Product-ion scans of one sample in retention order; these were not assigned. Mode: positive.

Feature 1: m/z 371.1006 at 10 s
**mid-size peaks, 5-20%** 343.1870,317.9503,317.8692,262.7520,191.7683,143.0342,128.8348,92.1261
**big peaks, 20-100%** 355.0687,341.4001

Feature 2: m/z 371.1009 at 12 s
**mid-size peaks, 5-20%** 343.1894,307.6866,262.7543,192.2409,192.2173,191.7710,143.0359,92.1158
**big peaks, 20-100%** 355.0689,341.3629

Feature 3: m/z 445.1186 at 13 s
**mid-size peaks, 5-20%** 348.9249,343.2020,317.9179,307.6788,262.7630,192.2155,191.7695,143.0337
**big peaks, 20-100%** 429.0876,341.3687

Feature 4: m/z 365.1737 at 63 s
**mid-size peaks, 5-20%** 261.1432,219.1329,173.0637,143.0285
**big peaks, 20-100%** 353.1927,347.0234,341.3389,278.1406,207.9975,185.0802

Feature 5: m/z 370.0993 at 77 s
**mid-size peaks, 5-20%** 343.1874,341.2895,262.7516,194.1009,143.0267,128.8538,128.8358
**big peaks, 20-100%** 353.0708,341.3423,177.0387

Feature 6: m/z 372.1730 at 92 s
**mid-size peaks, 5-20%** 356.0696,343.1818,262.7499,196.0964,192.2178,143.0324,92.1305,92.1242
**big peaks, 20-100%** 341.3603,240.1336

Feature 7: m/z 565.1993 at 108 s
**mid-size peaks, 5-20%** 474.9336,467.1219,362.1912,343.1943,341.3868,341.3470,341.3163,341.2140
**big peaks, 20-100%** 283.1028,151.0613

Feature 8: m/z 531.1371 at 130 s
**mid-size peaks, 5-20%** 467.0996,391.1138,343.1764,262.7448,192.2322
**big peaks, 20-100%** 471.1053,392.1204,341.3566,295.0741,216.0884

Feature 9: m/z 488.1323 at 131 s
**mid-size peaks, 5-20%** 471.1053,467.0974,391.1133,262.7434,215.0814,143.0316
**big peaks, 20-100%** 392.1204,341.3474,295.0742,216.0887

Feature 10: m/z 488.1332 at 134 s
**mid-size peaks, 5-20%** 391.1153,192.2236,191.7746,143.0379
**big peaks, 20-100%** 471.1033,467.1074,392.1201,341.3340,295.0741,216.0888

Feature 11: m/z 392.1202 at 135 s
**mid-size peaks, 5-20%** 343.1724,341.3607,341.3211,341.2203,262.7433,192.2329,192.1969,191.7680,143.0332
**big peaks, 20-100%** 216.0887

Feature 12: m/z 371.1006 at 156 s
**mid-size peaks, 5-20%** 343.1788,317.8936,262.7462,192.2300,192.2150,191.7721,143.0372,92.1163
**big peaks, 20-100%** 355.0686,341.3446

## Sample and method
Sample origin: Homo sapiens
Acquired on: LTQ Orbitrap
Study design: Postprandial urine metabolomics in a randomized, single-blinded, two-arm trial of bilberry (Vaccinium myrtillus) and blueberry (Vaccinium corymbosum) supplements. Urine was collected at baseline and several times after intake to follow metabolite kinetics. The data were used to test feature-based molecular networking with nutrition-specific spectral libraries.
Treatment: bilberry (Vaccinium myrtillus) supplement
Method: positive ionization, DDA, LTQ Orbitrap
Material: urine
Time: 0 min
Dataset: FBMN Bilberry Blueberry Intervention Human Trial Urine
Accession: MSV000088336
